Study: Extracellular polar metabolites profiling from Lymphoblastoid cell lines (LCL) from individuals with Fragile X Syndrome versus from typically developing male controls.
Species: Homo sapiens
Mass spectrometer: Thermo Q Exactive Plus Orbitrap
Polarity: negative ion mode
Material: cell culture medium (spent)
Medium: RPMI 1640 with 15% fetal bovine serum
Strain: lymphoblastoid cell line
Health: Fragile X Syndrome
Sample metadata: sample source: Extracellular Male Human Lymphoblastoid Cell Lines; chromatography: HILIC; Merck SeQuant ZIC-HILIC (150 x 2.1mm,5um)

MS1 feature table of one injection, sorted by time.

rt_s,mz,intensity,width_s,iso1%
576,390.900,2.2e5,17,-
576,198.917,1.7e5,43,-
576,586.855,4.9e4,12,-
577,136.948,2.6e5,20,-
577,412.870,2.5e5,26,20
577,178.939,2.2e5,13,-
577,118.950,1.7e5,20,-
577,436.828,1.3e5,17,-
577,488.877,1.2e5,13,-
577,534.805,9.5e4,16,-
577,316.869,7.8e4,10,-
577,170.899,6.4e4,14,-
577,138.946,5.2e4,13,-
577,156.066,4.4e4,13,-
579,216.915,1.1e5,10,-
579,610.800,1.0e5,16,-
579,276.861,9.3e4,15,-
579,333.059,7.1e4,12,-
580,78.955,2.0e5,10,-
580,135.017,1.4e5,16,-
580,131.045,1.3e5,23,-
580,176.926,1.1e5,12,-
580,135.944,1.0e5,19,-
580,133.018,8.4e4,6,-
580,398.886,7.2e4,15,-
580,447.818,4.6e4,26,-
581,130.040,4.5e5,4,-
581,121.051,4.3e5,6,-
581,175.062,3.1e5,6,-
581,186.077,3.0e5,6,-
581,136.050,2.9e5,14,-
581,144.056,2.4e5,4,-
581,160.051,2.0e5,4,-
581,146.071,1.9e5,4,-
581,173.046,1.8e5,6,-
581,119.024,1.8e5,4,-
581,184.062,1.6e5,4,-
581,216.088,1.4e5,4,-
581,190.073,1.4e5,4,-
581,210.078,1.3e5,4,-
581,116.024,1.3e5,6,-
581,183.067,1.2e5,4,-
581,185.082,1.2e5,13,-
581,225.089,1.2e5,5,-
581,156.056,1.0e5,4,-
581,229.084,9.6e4,4,-
581,200.057,9.2e4,4,-
581,160.062,8.6e4,4,-
581,138.030,8.0e4,10,-
581,241.084,7.3e4,4,-
581,170.046,7.2e4,6,-
581,255.100,7.1e4,6,-
581,243.100,7.0e4,4,-
581,220.083,6.9e4,3,-
581,230.104,6.9e4,3,-
581,230.068,6.2e4,4,-
581,230.996,5.5e4,14,-
581,267.100,5.3e4,4,-
581,244.084,5.2e4,4,-
581,236.056,4.9e4,10,-
581,223.073,4.8e4,4,-
581,251.105,4.8e4,4,-
581,127.075,4.8e4,7,-
581,227.104,4.5e4,4,-
581,227.068,4.3e4,3,-
583,145.061,3.6e5,24,-
583,412.882,2.4e5,26,-
583,71.012,1.7e5,16,-
583,238.977,1.1e5,11,-
583,72.992,7.8e4,16,-
583,595.145,6.0e4,19,-
583,140.045,6.0e4,7,-
583,164.082,5.4e4,7,-
584,262.011,8.8e4,13,22
584,358.985,6.5e4,10,-
584,165.018,6.3e4,11,-
584,510.860,5.9e4,19,-
584,168.990,5.5e4,10,-
584,88.003,4.7e4,19,-
584,446.821,4.7e4,24,-
586,96.965,2.1e5,7,-
586,115.039,1.7e5,32,-
586,181.071,1.7e5,19,-
586,162.048,1.0e5,17,-
586,312.172,6.3e4,22,-
586,532.843,5.2e4,28,-
586,231.005,4.8e4,5,-
586,294.872,4.7e4,7,-
586,92.994,4.6e4,77,-
586,128.070,4.6e4,48,-
587,96.959,2.4e5,19,-
587,265.148,1.5e5,22,-
587,401.069,1.1e5,11,-
587,434.864,1.0e5,35,-
587,239.077,7.0e4,11,-
587,437.177,6.5e4,16,43
587,120.019,6.5e4,7,-
587,110.999,5.2e4,40,-
587,263.003,5.0e4,14,-
587,232.083,4.9e4,6,-
587,72.008,4.5e4,35,-
587,96.938,4.3e4,11,-
589,98.023,3.9e5,53,-
589,311.169,2.6e5,30,-
589,125.023,2.2e5,17,-
589,225.061,2.0e5,14,-
589,141.018,1.9e5,14,-
589,339.200,1.4e5,27,-
589,99.007,1.3e5,22,-
589,152.045,7.2e4,9,-
589,532.827,6.6e4,22,-
589,180.888,5.1e4,14,-
589,83.012,4.8e4,91,-
589,297.153,9.5e4,20,20
590,423.161,2.4e5,20,20
590,159.029,1.1e5,20,-
590,409.146,1.0e5,19,21
590,177.040,6.9e4,22,-
590,108.044,5.1e4,42,-
590,115.050,4.5e4,71,-
590,201.037,4.4e4,6,-
591,254.913,4.5e5,13,-
591,198.892,4.1e5,19,-
591,236.902,2.5e5,13,-
591,176.889,2.3e5,19,-
591,278.981,2.2e5,9,8
591,277.033,1.4e5,12,12
591,182.996,1.2e5,22,-
591,180.882,1.0e5,20,-
591,170.996,9.1e4,33,-
591,434.851,6.6e4,39,-
591,299.015,5.7e4,14,-
591,119.034,5.5e4,17,-
591,454.839,4.6e4,17,-
593,174.946,2.0e5,59,-
593,354.839,7.9e4,13,13
594,220.976,7.8e4,14,-
594,103.998,4.5e4,13,-
594,103.039,4.4e4,17,-
596,152.985,2.6e5,13,-
596,96.976,7.0e4,26,-
596,294.825,6.2e4,13,8
597,121.051,4.5e5,6,-
597,228.089,9.7e4,4,-
597,107.037,8.2e4,7,-
597,170.046,7.8e4,12,-
597,237.089,7.3e4,3,-
597,314.893,5.2e4,55,-
597,224.094,5.1e4,4,-
597,100.003,4.9e4,57,-
597,267.100,4.7e4,12,-
599,214.035,2.4e5,16,-
599,232.046,7.2e4,17,-
599,157.013,4.5e4,20,-
600,117.927,2.7e5,16,-
600,289.104,1.3e5,12,15
600,221.030,8.9e4,13,-
602,96.965,4.9e4,6,-
603,198.078,2.4e5,16,-
603,228.089,1.1e5,7,-
603,225.089,1.1e5,3,-
603,200.093,1.1e5,9,-
603,212.094,9.4e4,13,-
603,135.030,8.9e4,14,-
603,135.066,8.3e4,9,-
603,226.073,7.2e4,7,-
603,239.105,6.7e4,7,-
603,227.104,5.1e4,3,-
603,253.084,4.4e4,7,-
603,303.120,6.2e4,12,10
604,76.969,4.3e5,13,-
604,136.961,5.1e4,45,-
604,170.899,4.4e4,17,-
606,274.872,3.1e5,35,-
606,178.050,8.5e4,22,-
606,352.850,6.0e4,23,-
606,289.116,5.5e4,10,-
607,131.035,4.4e5,6,-
607,134.893,3.2e5,25,-
607,335.157,1.2e5,12,19
607,211.073,4.9e4,12,-
609,336.887,1.2e5,48,-
609,98.966,5.2e4,13,-
610,213.984,8.5e4,16,-
610,275.872,6.6e4,33,-
610,173.092,5.7e4,12,-
610,250.856,5.1e4,50,-
610,293.136,1.6e5,14,-
615,87.007,2.7e5,20,-
615,259.022,6.1e4,12,-
617,117.927,3.1e5,17,10
617,85.998,7.0e4,61,-
617,425.081,6.2e4,13,18
617,230.997,5.4e4,12,-
620,118.997,1.1e5,16,-
620,172.957,5.0e4,35,-
620,200.972,4.7e4,17,-
620,238.910,4.4e4,42,-
622,275.089,5.9e4,11,-
622,368.059,5.6e4,12,12
622,136.006,4.8e4,15,-
623,440.133,2.1e5,12,22
623,201.964,1.3e5,17,-
625,219.562,1.6e5,13,24
625,158.943,7.9e4,36,-
625,220.899,6.5e4,41,-
626,272.883,3.4e5,35,-
626,108.044,5.0e4,57,-
628,76.969,4.4e5,29,-
628,157.051,4.3e5,32,9
628,98.023,4.1e5,165,-
628,171.067,4.0e5,42,7
628,136.050,4.0e5,23,-
628,133.051,3.7e5,55,-
628,147.067,2.7e5,32,-
628,186.078,2.7e5,34,-
628,162.066,2.3e5,34,-
628,124.050,2.2e5,48,-
628,173.046,1.8e5,22,-
628,177.077,1.7e5,32,-
628,144.056,1.7e5,32,-
628,164.046,1.2e5,18,-
628,190.073,1.2e5,32,-
628,210.078,1.2e5,23,-
628,183.067,1.1e5,10,-
628,214.073,1.1e5,39,-
628,196.062,1.0e5,26,-
628,108.055,1.0e5,20,-
628,188.057,9.7e4,25,-
628,161.082,9.6e4,20,-
628,133.059,8.9e4,31,-
628,156.056,8.6e4,38,-
628,94.003,8.5e4,20,-
628,174.078,8.1e4,32,-
628,237.089,7.2e4,7,-
628,162.078,7.1e4,31,-
628,164.082,7.0e4,39,-
628,143.035,6.9e4,16,-
628,155.035,6.3e4,26,-
628,169.051,6.2e4,10,-
628,148.062,5.9e4,15,-
628,211.073,5.8e4,23,-
628,182.046,5.2e4,23,-
628,187.073,4.7e4,13,-
628,253.084,4.7e4,7,-
628,176.082,4.7e4,15,-
628,149.054,4.6e4,16,-
628,94.040,4.5e4,13,-
628,220.083,4.3e4,3,-
629,135.030,7.8e4,31,-
629,176.071,5.5e4,49,-
631,117.927,3.8e5,12,-
631,190.035,7.1e4,12,-
631,260.892,4.7e4,31,-
631,350.861,4.5e4,29,33
632,192.911,1.3e5,41,-
632,196.903,1.0e5,26,-
632,139.039,6.9e4,13,-
633,195.905,4.0e5,41,9
633,273.883,8.8e4,35,-
633,238.898,7.1e4,31,-
633,146.965,6.2e4,25,-
633,162.959,4.8e4,12,-
633,302.147,4.4e4,12,9
633,76.990,4.3e4,52,-
635,146.035,1.5e5,32,-
635,176.941,1.0e5,35,-
635,212.094,8.7e4,25,-
635,191.093,6.6e4,32,-
635,199.062,6.4e4,28,-
635,204.088,6.0e4,26,-
635,135.019,6.0e4,25,-
635,176.057,5.9e4,19,-
635,230.104,5.7e4,9,-
635,176.046,5.3e4,25,-
635,193.072,5.3e4,26,-
635,137.046,5.0e4,25,-
635,132.019,5.0e4,32,-
635,162.030,4.8e4,22,-
635,181.071,4.4e4,16,-
636,104.024,4.8e4,15,-
638,173.082,1.6e5,32,-
638,160.062,9.4e4,22,-
638,165.077,5.8e4,19,-
638,187.024,5.7e4,12,-
638,223.073,5.2e4,4,-
638,76.003,5.0e4,7,-
638,177.041,4.6e4,16,-
639,161.913,1.3e5,36,-
639,205.035,1.2e5,19,-
639,201.135,1.2e5,16,-
639,142.040,7.2e4,26,-
639,203.057,5.5e4,20,-
639,170.046,4.9e4,17,-
639,210.972,4.6e4,6,-
641,88.987,2.1e5,13,-
641,240.871,4.8e4,34,-
642,216.853,2.8e5,45,-
642,294.831,2.0e5,40,30
642,216.918,1.6e5,9,-
642,217.853,7.6e4,44,-
642,194.900,4.8e4,7,-
644,296.820,2.1e5,6,18
644,194.936,1.3e5,7,-
644,115.919,6.2e4,28,-
644,168.980,5.9e4,29,-
644,158.934,5.1e4,13,-
644,336.868,4.6e4,8,-
645,76.969,4.5e5,10,-
645,287.008,6.2e4,12,-
645,250.837,1.2e5,15,-
647,79.956,2.0e5,6,-
647,143.070,1.2e5,230,-
647,131.070,4.6e4,16,-
647,126.030,4.3e4,38,-
648,118.941,3.9e5,9,-
648,268.997,3.4e5,15,-
648,194.917,6.8e4,7,-
650,98.963,4.0e5,7,-
650,336.859,3.1e5,19,-
650,115.075,2.6e5,32,-
650,91.021,2.3e5,224,-
650,456.808,1.2e5,17,-
650,218.905,1.2e5,19,-
650,198.880,1.0e5,16,-
650,180.882,6.3e4,16,-
650,316.861,6.2e4,16,-
650,170.889,4.7e4,22,-
651,261.835,3.8e5,15,-
651,434.813,1.0e5,16,-
651,314.876,7.6e4,16,-
651,348.815,7.4e4,15,-
651,257.845,2.1e5,15,-
652,97.958,4.3e5,15,-
652,276.842,3.9e5,13,15
652,197.885,3.4e5,19,16
652,176.916,2.4e5,15,-
652,314.864,1.9e5,17,15
652,136.939,1.6e5,20,-
652,143.915,1.3e5,35,-
652,164.115,5.3e4,29,-
652,254.894,4.4e4,9,-
654,174.936,2.7e5,20,-
654,79.956,2.6e5,12,-
654,195.926,1.9e5,13,-
654,176.071,4.5e4,140,-
655,91.029,4.4e5,7,-
655,135.894,1.2e5,17,-
655,137.023,7.6e4,23,-
655,236.883,5.4e4,14,-
655,112.998,4.5e4,10,-
657,96.989,1.1e5,7,-
657,137.891,5.6e4,7,-
657,218.976,5.1e4,13,-
658,134.035,4.4e5,22,-
658,121.051,4.2e5,61,-
658,120.055,4.0e5,29,-
658,163.062,3.9e5,22,-
658,136.050,3.9e5,61,-
658,159.067,3.6e5,19,-
658,82.040,3.2e5,35,-
658,150.066,3.0e5,19,-
658,136.890,3.0e5,28,-
658,107.024,2.9e5,9,-
658,108.019,2.5e5,12,-
658,189.077,2.2e5,22,-
658,160.051,2.2e5,18,-
658,172.062,2.0e5,19,-
658,110.035,2.0e5,19,-
658,187.062,1.9e5,20,-
658,149.046,1.8e5,20,-
658,138.066,1.5e5,16,-
658,216.089,1.5e5,19,-
658,160.062,1.2e5,7,-
658,139.050,1.1e5,50,-
658,158.046,1.1e5,19,-
658,150.030,1.1e5,22,-
658,108.055,1.1e5,19,-
658,174.066,1.0e5,19,-
658,134.071,9.7e4,34,-
658,120.019,9.6e4,20,-
658,161.082,9.4e4,20,-
658,151.050,9.1e4,23,-
658,119.060,8.8e4,20,-
658,98.035,8.4e4,4,-
658,211.073,8.0e4,19,-
658,137.046,8.0e4,6,-
658,96.055,8.0e4,23,-
658,140.045,7.9e4,13,-
658,174.078,7.8e4,10,-
658,203.093,7.7e4,18,-
658,165.077,7.5e4,17,-
658,191.057,7.0e4,20,-
658,193.072,6.8e4,15,-
658,158.071,6.8e4,18,-
658,176.046,6.8e4,7,-
658,199.062,6.6e4,20,-
658,172.051,6.6e4,7,-
658,164.082,6.6e4,19,-
658,170.046,6.4e4,16,-
